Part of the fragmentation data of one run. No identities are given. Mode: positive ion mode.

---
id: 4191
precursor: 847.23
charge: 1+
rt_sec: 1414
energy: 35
mz: [345.97, 491.18, 508.95, 667.57, 708.35, 741.20, 772.53, 815.26, 828.93, 829.57]
y: [29, 46, 100, 29, 37, 52, 49, 33, 48, 37]

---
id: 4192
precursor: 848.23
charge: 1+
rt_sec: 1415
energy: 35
mz: [339.09, 340.06, 347.16, 348.23, 389.12, 491.10, 779.47, 796.93, 798.63, 830.10]
y: [61, 16, 100, 18, 42, 13, 15, 13, 9, 25]

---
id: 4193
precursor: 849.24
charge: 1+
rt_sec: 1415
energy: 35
mz: [277.99, 334.34, 349.03, 444.48, 491.79, 524.26, 578.28, 805.57, 817.41, 833.09]
y: [100, 43, 40, 44, 63, 86, 69, 42, 92, 86]

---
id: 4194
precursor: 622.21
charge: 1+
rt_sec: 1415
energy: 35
mz: [177.20, 285.16, 374.04, 604.22]
y: [25, 4, 100, 2]

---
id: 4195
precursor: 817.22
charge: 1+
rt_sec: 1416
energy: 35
mz: [279.77, 309.21, 331.93, 347.16, 388.94, 641.43, 654.96, 722.90, 729.36, 787.26]
y: [7, 20, 7, 100, 7, 10, 7, 8, 16, 15]

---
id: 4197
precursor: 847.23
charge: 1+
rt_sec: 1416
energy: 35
mz: [347.11, 353.07, 389.11, 491.11, 509.12, 528.07, 685.37, 715.61, 771.97, 801.67]
y: [35, 24, 34, 52, 68, 25, 23, 100, 51, 59]

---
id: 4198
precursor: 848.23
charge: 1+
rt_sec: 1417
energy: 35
mz: [339.06, 347.04, 348.18, 389.13, 389.93, 492.18, 667.54, 684.95, 754.47, 829.90]
y: [53, 100, 36, 24, 18, 16, 15, 23, 22, 51]

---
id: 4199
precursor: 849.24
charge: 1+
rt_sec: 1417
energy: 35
mz: [349.28, 601.45, 673.48, 761.51, 789.44, 814.11, 817.63, 826.32, 831.23, 833.29]
y: [31, 16, 13, 33, 30, 100, 13, 26, 24, 13]

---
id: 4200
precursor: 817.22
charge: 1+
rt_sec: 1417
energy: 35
mz: [309.14, 317.32, 332.09, 347.16, 389.10, 509.07, 650.11, 655.12, 743.15, 780.81]
y: [25, 2, 15, 100, 3, 5, 2, 4, 4, 3]

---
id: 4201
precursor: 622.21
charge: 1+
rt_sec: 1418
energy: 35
mz: [177.22, 285.12, 374.10, 424.98]
y: [26, 3, 100, 3]

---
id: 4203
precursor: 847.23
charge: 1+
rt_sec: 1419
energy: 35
mz: [347.19, 388.95, 491.00, 491.71, 674.29, 693.18, 705.54, 728.31, 758.01, 800.20]
y: [100, 89, 34, 42, 48, 62, 58, 47, 57, 66]

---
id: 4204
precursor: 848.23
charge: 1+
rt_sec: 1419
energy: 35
mz: [339.08, 340.10, 347.33, 348.30, 492.18, 509.20, 629.55, 772.95, 827.86, 829.92]
y: [43, 35, 100, 36, 23, 28, 17, 22, 19, 34]

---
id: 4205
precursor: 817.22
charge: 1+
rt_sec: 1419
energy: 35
mz: [309.17, 332.00, 347.15, 508.85, 655.03, 798.83]
y: [13, 13, 100, 4, 4, 3]

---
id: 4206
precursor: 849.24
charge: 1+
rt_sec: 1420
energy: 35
mz: [622.23, 704.16, 727.21, 760.49, 791.52, 812.97, 814.70, 817.15, 823.74, 830.78]
y: [33, 38, 36, 65, 64, 44, 100, 94, 48, 66]

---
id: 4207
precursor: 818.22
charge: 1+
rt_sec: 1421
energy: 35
mz: [346.99, 348.03, 665.86, 679.78, 687.77, 722.44, 736.24, 777.89, 786.35, 800.41]
y: [39, 17, 16, 38, 13, 14, 88, 39, 100, 16]

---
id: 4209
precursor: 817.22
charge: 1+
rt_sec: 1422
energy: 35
mz: [309.10, 317.14, 330.95, 332.09, 347.09, 509.35, 678.42, 799.17]
y: [15, 5, 3, 17, 100, 3, 2, 3]

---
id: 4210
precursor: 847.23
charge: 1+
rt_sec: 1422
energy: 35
mz: [331.99, 339.00, 347.07, 491.17, 508.90, 716.05, 772.31, 810.92, 815.26, 829.09]
y: [10, 34, 100, 13, 13, 19, 59, 10, 10, 20]

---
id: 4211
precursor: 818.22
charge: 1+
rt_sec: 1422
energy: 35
mz: [309.23, 332.16, 347.12, 348.17, 679.90, 722.44, 736.37, 777.81, 786.54, 800.64]
y: [22, 18, 70, 27, 74, 20, 89, 68, 100, 22]

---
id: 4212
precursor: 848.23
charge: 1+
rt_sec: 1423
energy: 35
mz: [244.09, 291.37, 346.95, 347.92, 501.08, 509.16, 645.23, 747.23, 819.95, 829.65]
y: [45, 42, 87, 33, 33, 43, 25, 31, 34, 100]

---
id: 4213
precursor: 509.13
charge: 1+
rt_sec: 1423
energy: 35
mz: [333.05, 347.12]
y: [100, 22]

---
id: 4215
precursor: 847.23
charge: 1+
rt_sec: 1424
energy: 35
mz: [332.16, 339.19, 346.08, 347.05, 389.11, 473.32, 491.13, 508.98, 772.98, 815.38]
y: [19, 50, 8, 100, 17, 9, 20, 19, 8, 10]

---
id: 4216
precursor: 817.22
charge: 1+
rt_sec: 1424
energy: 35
mz: [309.18, 330.93, 332.05, 347.17, 391.28, 392.21, 686.95, 785.19, 799.04, 804.23]
y: [18, 6, 25, 100, 14, 10, 6, 9, 11, 6]

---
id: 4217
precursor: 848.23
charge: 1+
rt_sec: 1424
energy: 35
mz: [332.90, 347.06, 348.00, 455.05, 491.16, 600.16, 716.33, 816.40, 822.97, 825.42]
y: [34, 49, 100, 20, 29, 20, 27, 20, 65, 21]

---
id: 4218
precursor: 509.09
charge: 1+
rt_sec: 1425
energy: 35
mz: [333.10, 347.10]
y: [100, 9]

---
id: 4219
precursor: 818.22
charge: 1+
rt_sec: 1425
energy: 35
mz: [347.15, 348.18, 665.89, 679.79, 736.31, 744.33, 777.40, 778.22, 786.48, 800.97]
y: [23, 19, 11, 42, 42, 13, 31, 24, 100, 20]

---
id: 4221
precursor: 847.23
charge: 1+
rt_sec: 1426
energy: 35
mz: [289.12, 332.06, 339.13, 347.13, 581.14, 653.32, 685.06, 748.09, 787.10, 809.07]
y: [9, 20, 39, 100, 16, 9, 9, 16, 13, 9]

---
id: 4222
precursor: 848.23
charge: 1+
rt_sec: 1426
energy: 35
mz: [332.26, 339.19, 340.20, 347.20, 347.93, 491.25, 659.42, 668.44, 830.20, 832.67]
y: [18, 40, 25, 46, 31, 25, 16, 18, 100, 37]

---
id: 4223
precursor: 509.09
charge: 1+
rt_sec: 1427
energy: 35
mz: [333.05, 347.14]
y: [100, 15]

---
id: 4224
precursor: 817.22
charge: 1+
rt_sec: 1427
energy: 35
mz: [309.02, 347.17, 440.06, 478.32, 491.54, 497.10, 509.12, 648.26, 763.37, 785.99]
y: [20, 100, 7, 6, 7, 7, 8, 13, 10, 10]

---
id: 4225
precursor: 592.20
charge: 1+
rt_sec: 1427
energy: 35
mz: [177.12, 344.10, 416.25]
y: [26, 100, 3]

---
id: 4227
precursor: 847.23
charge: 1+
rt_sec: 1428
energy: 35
mz: [332.21, 339.04, 347.18, 394.19, 500.45, 685.25, 718.84, 758.49, 773.10, 824.32]
y: [12, 49, 100, 16, 16, 19, 17, 11, 12, 9]

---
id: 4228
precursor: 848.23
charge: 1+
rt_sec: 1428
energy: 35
mz: [333.26, 347.15, 348.19, 389.04, 492.02, 672.71, 723.60, 737.11, 816.00, 830.19]
y: [36, 68, 56, 40, 73, 59, 47, 100, 46, 83]

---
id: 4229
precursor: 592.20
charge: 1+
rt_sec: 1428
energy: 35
mz: [177.13, 344.10, 416.22]
y: [24, 100, 3]

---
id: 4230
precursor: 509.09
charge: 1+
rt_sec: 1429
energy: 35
mz: [333.08, 347.09]
y: [100, 35]

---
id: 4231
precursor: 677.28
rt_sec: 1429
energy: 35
mz: [490.06, 492.24, 520.17, 522.17, 538.16, 641.23, 645.17, 659.06]
y: [4, 3, 34, 100, 4, 5, 12, 7]

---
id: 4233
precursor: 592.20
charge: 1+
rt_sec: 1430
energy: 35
mz: [177.14, 344.12, 416.26]
y: [26, 100, 4]

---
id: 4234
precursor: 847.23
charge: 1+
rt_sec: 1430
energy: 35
mz: [328.13, 347.29, 437.15, 518.22, 680.17, 685.22, 750.92, 764.47, 772.52, 779.50]
y: [36, 95, 34, 100, 67, 79, 36, 46, 36, 38]

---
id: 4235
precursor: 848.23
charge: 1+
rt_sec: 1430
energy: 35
mz: [297.58, 394.36, 448.03, 509.40, 518.17, 685.96, 754.15, 816.91, 822.40, 831.02]
y: [38, 29, 34, 38, 40, 91, 100, 36, 90, 78]

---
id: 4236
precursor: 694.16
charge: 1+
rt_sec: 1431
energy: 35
mz: [287.22, 316.15, 319.24, 320.91, 475.14, 644.32, 658.26, 662.16, 676.15, 684.59]
y: [8, 9, 9, 15, 31, 17, 35, 44, 100, 11]

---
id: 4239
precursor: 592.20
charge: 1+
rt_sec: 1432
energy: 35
mz: [177.13, 344.13, 416.07]
y: [22, 100, 3]

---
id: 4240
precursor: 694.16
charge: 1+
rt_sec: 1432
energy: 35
mz: [287.40, 288.48, 310.33, 474.01, 626.59, 644.27, 658.39, 662.30, 676.06, 678.41]
y: [9, 11, 16, 17, 21, 16, 25, 19, 100, 10]

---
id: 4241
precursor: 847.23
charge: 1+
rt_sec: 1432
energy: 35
mz: [347.21, 490.16, 509.10, 518.54, 680.22, 685.01, 716.27, 727.48, 794.44, 815.19]
y: [100, 39, 26, 62, 77, 66, 68, 28, 73, 67]

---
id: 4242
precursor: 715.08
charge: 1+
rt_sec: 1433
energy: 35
mz: [305.01, 409.04, 480.80, 523.04, 540.61, 550.50, 582.81, 594.71, 654.27, 654.87]
y: [12, 25, 24, 13, 42, 11, 52, 11, 18, 100]

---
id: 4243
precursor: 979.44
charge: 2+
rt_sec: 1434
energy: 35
mz: [398.29, 472.36, 673.13, 799.55, 812.02, 833.07, 905.21, 933.11, 943.40, 1408.60]
y: [15, 10, 26, 58, 10, 6, 57, 100, 21, 20]

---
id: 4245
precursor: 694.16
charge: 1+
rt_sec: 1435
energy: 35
mz: [296.20, 319.16, 520.93, 610.33, 614.41, 644.31, 658.22, 659.96, 662.17, 676.05]
y: [7, 5, 8, 8, 10, 16, 12, 7, 35, 100]

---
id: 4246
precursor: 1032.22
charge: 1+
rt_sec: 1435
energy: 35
mz: [502.48]
y: [100]

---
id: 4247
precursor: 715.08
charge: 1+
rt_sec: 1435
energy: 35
mz: [367.04, 409.12, 450.85, 480.86, 522.71, 540.82, 550.96, 582.84, 594.80, 654.70]
y: [18, 26, 11, 9, 12, 23, 9, 60, 17, 100]

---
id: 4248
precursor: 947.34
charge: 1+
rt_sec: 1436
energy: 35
mz: [344.19, 708.30, 871.24, 915.16]
y: [58, 88, 65, 100]

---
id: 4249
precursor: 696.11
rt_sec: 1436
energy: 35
mz: [245.32, 508.77, 526.95, 548.99, 567.35, 568.26, 568.89, 654.62, 677.18, 678.28]
y: [10, 11, 100, 26, 14, 14, 43, 19, 30, 54]

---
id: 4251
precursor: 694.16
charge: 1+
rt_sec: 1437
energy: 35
mz: [287.51, 292.90, 352.23, 411.40, 565.24, 623.01, 645.34, 658.58, 662.22, 676.12]
y: [8, 9, 6, 7, 12, 19, 7, 8, 15, 100]

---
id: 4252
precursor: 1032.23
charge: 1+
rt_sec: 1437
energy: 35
mz: [858.28, 922.44, 1013.98]
y: [100, 83, 32]

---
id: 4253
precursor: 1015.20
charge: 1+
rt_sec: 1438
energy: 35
mz: [461.43, 536.43, 627.59, 835.18, 838.13, 986.74]
y: [100, 28, 76, 62, 53, 66]

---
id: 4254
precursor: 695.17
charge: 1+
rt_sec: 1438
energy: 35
mz: [446.40, 521.36, 528.33, 591.28, 619.42, 635.12, 645.30, 659.16, 663.17, 677.11]
y: [16, 15, 24, 32, 16, 17, 15, 31, 73, 100]

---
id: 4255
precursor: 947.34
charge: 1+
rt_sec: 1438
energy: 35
mz: [599.38, 735.04, 771.26]
y: [100, 76, 49]

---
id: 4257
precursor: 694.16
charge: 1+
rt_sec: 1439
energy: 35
mz: [350.34, 392.42, 396.31, 484.64, 643.52, 644.23, 658.11, 662.13, 674.59, 676.22]
y: [11, 6, 7, 7, 16, 18, 20, 19, 10, 100]

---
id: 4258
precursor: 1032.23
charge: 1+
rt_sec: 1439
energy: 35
mz: [796.01, 932.81, 984.37]
y: [33, 78, 100]

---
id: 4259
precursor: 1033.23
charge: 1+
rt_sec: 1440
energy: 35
mz: [695.40, 870.39, 908.52]
y: [42, 38, 100]

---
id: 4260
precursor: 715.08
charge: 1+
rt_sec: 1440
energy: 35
mz: [367.04, 409.08, 451.04, 480.82, 522.84, 540.93, 550.75, 582.84, 594.74, 654.69]
y: [27, 35, 11, 15, 21, 39, 23, 84, 23, 100]

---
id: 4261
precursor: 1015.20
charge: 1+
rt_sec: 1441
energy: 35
mz: [652.45, 721.33, 987.46]
y: [100, 23, 9]

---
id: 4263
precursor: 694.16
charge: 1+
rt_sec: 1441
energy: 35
mz: [369.28, 428.48, 586.16, 628.43, 643.53, 647.25, 658.19, 661.90, 675.07, 676.20]
y: [10, 21, 10, 11, 10, 10, 18, 39, 22, 100]

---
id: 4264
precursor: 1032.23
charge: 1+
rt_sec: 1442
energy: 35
mz: [395.32, 402.28, 707.19, 824.49]
y: [47, 50, 14, 100]

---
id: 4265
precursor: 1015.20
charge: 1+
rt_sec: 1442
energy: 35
mz: [741.56, 850.12]
y: [100, 73]

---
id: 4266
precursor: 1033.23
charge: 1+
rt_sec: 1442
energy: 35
mz: [363.10, 647.47, 753.51]
y: [69, 77, 100]

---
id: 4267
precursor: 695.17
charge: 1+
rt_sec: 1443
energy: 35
mz: [472.22, 519.31, 520.19, 523.40, 532.28, 626.91, 659.15, 662.41, 663.14, 677.10]
y: [10, 22, 8, 8, 12, 12, 100, 13, 19, 28]

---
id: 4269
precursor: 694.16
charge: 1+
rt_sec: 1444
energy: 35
mz: [359.47, 445.20, 513.29, 551.26, 565.51, 573.37, 648.01, 658.33, 662.11, 676.21]
y: [20, 21, 35, 83, 21, 45, 22, 45, 40, 100]

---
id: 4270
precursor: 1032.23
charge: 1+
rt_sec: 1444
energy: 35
mz: [917.22]
y: [100]

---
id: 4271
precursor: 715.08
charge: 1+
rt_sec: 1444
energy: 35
mz: [367.06, 409.05, 450.93, 468.61, 480.79, 522.67, 540.83, 582.87, 594.71, 654.82]
y: [22, 38, 14, 14, 18, 19, 38, 79, 24, 100]

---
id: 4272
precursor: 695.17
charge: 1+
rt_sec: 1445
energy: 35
mz: [429.10, 538.08, 627.30, 644.82, 659.10, 660.05, 663.06, 668.65, 672.90, 677.13]
y: [7, 14, 25, 10, 100, 7, 28, 10, 12, 41]

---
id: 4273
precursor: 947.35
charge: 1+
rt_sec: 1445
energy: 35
mz: [595.28, 609.15, 773.28, 815.45, 917.30]
y: [38, 27, 30, 65, 100]

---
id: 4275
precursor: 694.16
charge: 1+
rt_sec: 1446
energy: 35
mz: [404.40, 431.10, 517.01, 547.19, 573.01, 644.22, 647.96, 657.76, 662.13, 676.18]
y: [29, 32, 34, 55, 27, 71, 31, 42, 48, 100]

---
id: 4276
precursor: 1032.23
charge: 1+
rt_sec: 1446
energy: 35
mz: [694.55, 899.76, 988.53, 1004.22, 1014.25]
y: [17, 33, 17, 97, 100]

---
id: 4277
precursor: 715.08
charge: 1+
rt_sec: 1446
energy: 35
mz: [367.11, 409.09, 451.02, 480.69, 532.83, 540.92, 550.85, 582.82, 594.61, 654.75]
y: [19, 36, 13, 14, 11, 30, 12, 66, 20, 100]

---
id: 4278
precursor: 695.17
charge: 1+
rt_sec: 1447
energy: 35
mz: [446.39, 506.47, 537.21, 538.26, 627.24, 633.52, 659.10, 663.18, 676.80, 677.68]
y: [11, 13, 12, 26, 10, 10, 100, 47, 26, 16]

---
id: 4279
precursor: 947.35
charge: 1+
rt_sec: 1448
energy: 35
mz: [290.32, 515.32, 608.20, 609.50, 906.74, 929.46]
y: [49, 75, 30, 18, 100, 62]

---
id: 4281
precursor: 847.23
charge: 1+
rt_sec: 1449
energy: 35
mz: [321.13, 332.05, 339.05, 347.05, 389.09, 491.16, 509.12, 684.98, 772.50, 828.88]
y: [4, 14, 18, 100, 23, 15, 7, 3, 4, 14]

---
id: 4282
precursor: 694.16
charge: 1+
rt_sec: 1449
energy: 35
mz: [289.76, 518.05, 537.21, 628.17, 644.11, 661.98, 662.80, 666.28, 676.03, 677.29]
y: [48, 41, 80, 59, 60, 87, 71, 77, 100, 34]

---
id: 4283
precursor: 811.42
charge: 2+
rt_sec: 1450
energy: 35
mz: [666.15, 680.34, 722.78, 736.80, 737.54, 788.33, 793.61, 1164.64, 1165.56, 1222.65]
y: [12, 80, 16, 100, 22, 17, 14, 10, 18, 9]

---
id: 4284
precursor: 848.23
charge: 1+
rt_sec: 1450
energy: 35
mz: [333.13, 339.23, 347.01, 348.12, 389.22, 390.08, 490.92, 509.91, 829.40, 830.07]
y: [11, 21, 100, 82, 23, 15, 20, 17, 12, 9]

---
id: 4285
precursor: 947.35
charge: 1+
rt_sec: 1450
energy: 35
mz: [395.25, 449.39, 735.27, 771.42, 858.20, 915.08]
y: [51, 32, 16, 13, 100, 31]

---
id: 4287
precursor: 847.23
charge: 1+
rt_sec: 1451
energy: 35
mz: [331.23, 332.10, 339.04, 347.23, 389.11, 491.09, 509.14, 667.20, 815.06, 829.07]
y: [5, 9, 12, 100, 17, 4, 10, 3, 4, 11]

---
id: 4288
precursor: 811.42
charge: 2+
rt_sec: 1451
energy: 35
mz: [666.20, 679.90, 680.51, 722.76, 736.75, 737.48, 788.46, 793.95, 1164.56, 1165.55]
y: [10, 16, 48, 15, 100, 24, 25, 9, 8, 19]

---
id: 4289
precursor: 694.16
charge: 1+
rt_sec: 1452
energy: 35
mz: [321.15, 362.32, 446.27, 513.44, 519.13, 618.16, 621.84, 644.12, 662.23, 676.16]
y: [26, 20, 70, 24, 30, 26, 41, 27, 35, 100]

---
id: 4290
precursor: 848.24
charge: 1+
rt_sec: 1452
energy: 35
mz: [303.14, 331.22, 338.14, 340.09, 347.10, 348.25, 389.23, 390.08, 829.63, 830.34]
y: [12, 9, 8, 10, 100, 42, 13, 13, 17, 7]

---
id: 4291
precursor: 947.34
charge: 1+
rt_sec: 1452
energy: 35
mz: [607.88, 608.72, 651.25, 734.33, 741.16, 875.95, 914.86]
y: [7, 26, 29, 11, 43, 100, 25]

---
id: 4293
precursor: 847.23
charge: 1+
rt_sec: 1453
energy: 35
mz: [339.03, 347.12, 389.19, 483.04, 491.11, 509.26, 759.17, 784.79, 801.34, 818.94]
y: [19, 100, 14, 5, 7, 7, 6, 5, 5, 9]

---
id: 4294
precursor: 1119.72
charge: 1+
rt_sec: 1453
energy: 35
mz: [496.46, 663.35, 718.72, 766.05, 806.96, 1039.93]
y: [45, 31, 100, 33, 13, 55]

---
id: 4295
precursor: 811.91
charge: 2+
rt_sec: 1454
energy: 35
mz: [679.87, 680.66, 681.39, 723.45, 736.67, 737.40, 788.79, 794.10, 1165.52, 1166.50]
y: [11, 45, 12, 20, 37, 100, 15, 15, 10, 15]

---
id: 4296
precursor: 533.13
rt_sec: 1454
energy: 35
mz: [270.10, 285.09]
y: [5, 100]

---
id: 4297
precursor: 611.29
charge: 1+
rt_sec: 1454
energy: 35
mz: [195.10, 367.19, 397.26, 398.24, 399.28, 437.23, 448.17, 449.16, 450.24, 579.17]
y: [15, 13, 40, 73, 92, 12, 25, 83, 100, 42]

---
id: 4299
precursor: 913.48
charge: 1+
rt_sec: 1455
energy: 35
mz: [395.20, 590.56, 646.20, 665.47, 802.56, 881.03]
y: [100, 59, 36, 68, 25, 50]

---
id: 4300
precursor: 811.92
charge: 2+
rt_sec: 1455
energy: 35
mz: [667.12, 680.24, 680.99, 723.20, 736.67, 737.44, 789.01, 794.46, 1165.48, 1166.54]
y: [13, 39, 41, 19, 34, 100, 21, 12, 12, 15]

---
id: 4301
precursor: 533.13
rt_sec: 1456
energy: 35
mz: [270.11, 285.09]
y: [5, 100]

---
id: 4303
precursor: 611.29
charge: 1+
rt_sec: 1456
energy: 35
mz: [195.13, 366.41, 397.24, 398.24, 399.24, 438.25, 448.20, 449.27, 450.30, 579.34]
y: [16, 11, 28, 75, 83, 17, 24, 87, 100, 51]

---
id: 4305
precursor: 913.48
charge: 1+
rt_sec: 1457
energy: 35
mz: [621.44, 673.64, 735.33, 737.28, 751.52, 781.15, 790.95, 795.18, 808.41, 895.60]
y: [71, 45, 19, 49, 11, 11, 49, 100, 62, 26]

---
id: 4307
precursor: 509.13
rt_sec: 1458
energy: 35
mz: [333.04, 347.08]
y: [4, 100]

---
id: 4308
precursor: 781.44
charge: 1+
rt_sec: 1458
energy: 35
mz: [275.54, 553.34, 615.45, 627.21, 659.21, 660.27, 698.37, 749.09, 762.68, 764.22]
y: [9, 10, 14, 100, 13, 8, 28, 15, 11, 25]

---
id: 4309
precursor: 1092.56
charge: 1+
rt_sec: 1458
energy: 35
mz: [680.25, 736.29, 754.19, 830.06, 893.21, 952.30]
y: [19, 25, 15, 100, 11, 21]

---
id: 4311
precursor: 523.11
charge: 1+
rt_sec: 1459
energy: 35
mz: [347.06]
y: [100]

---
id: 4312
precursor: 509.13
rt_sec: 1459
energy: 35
mz: [333.19, 347.11]
y: [3, 100]

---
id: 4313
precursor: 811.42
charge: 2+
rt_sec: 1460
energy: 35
mz: [666.19, 679.77, 680.47, 722.72, 736.73, 737.41, 788.56, 1066.47, 1164.51, 1165.58]
y: [13, 13, 46, 14, 100, 23, 15, 8, 11, 15]

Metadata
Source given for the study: Spinacia oleracea
Instrument: LTQ-FT (Thermo Fisher Scientific)
Sample: cultivar: Kanaji; organism: Spinacia oleracea; tissue: leaf
Project: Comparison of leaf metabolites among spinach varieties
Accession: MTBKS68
